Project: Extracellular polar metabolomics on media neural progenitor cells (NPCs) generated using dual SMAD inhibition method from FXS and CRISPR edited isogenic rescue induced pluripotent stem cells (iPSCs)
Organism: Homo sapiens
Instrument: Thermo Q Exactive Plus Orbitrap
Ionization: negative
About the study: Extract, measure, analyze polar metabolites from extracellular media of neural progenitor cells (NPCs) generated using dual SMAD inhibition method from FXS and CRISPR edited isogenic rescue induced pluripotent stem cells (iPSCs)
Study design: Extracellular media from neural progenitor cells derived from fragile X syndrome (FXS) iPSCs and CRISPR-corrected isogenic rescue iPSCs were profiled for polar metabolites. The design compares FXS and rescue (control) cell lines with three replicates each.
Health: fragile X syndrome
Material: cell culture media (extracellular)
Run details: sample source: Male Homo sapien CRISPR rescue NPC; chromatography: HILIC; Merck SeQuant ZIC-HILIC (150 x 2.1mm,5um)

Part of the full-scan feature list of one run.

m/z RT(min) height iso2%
141.066 8.07 9.7e4 -
463.093 8.07 9.7e4 -
242.068 8.07 9.6e4 -
115.028 8.07 9.6e4 -
231.099 8.07 9.4e4 -
265.084 8.07 9.0e4 -
256.084 8.07 8.5e4 -
269.116 8.07 8.5e4 -
412.103 8.07 8.3e4 -
231.088 8.07 8.1e4 -
229.072 8.07 8.1e4 -
227.093 8.07 8.0e4 -
294.111 8.07 7.9e4 -
224.057 8.07 7.8e4 -
285.110 8.07 7.6e4 -
283.131 8.07 7.4e4 -
239.035 8.07 7.4e4 -
242.079 8.07 7.2e4 -
473.240 8.07 6.8e4 -
308.997 8.07 6.8e4 -
427.072 8.07 8.2e4 -
438.985 8.07 7.1e4 -
134.035 8.09 8.5e5 -
122.035 8.09 8.3e5 -
237.124 8.09 7.7e5 -
105.045 8.09 6.6e5 -
325.184 8.09 6.5e5 -
82.040 8.09 6.4e5 -
124.050 8.09 5.8e5 -
150.066 8.09 5.8e5 -
108.019 8.09 5.5e5 -
99.007 8.09 5.5e5 -
95.024 8.09 4.9e5 -
86.023 8.09 4.5e5 -
162.066 8.09 4.2e5 -
110.035 8.09 3.5e5 -
95.975 8.09 3.2e5 -
72.016 8.09 3.0e5 -
308.099 8.09 2.9e5 -
297.153 8.09 2.8e5 -
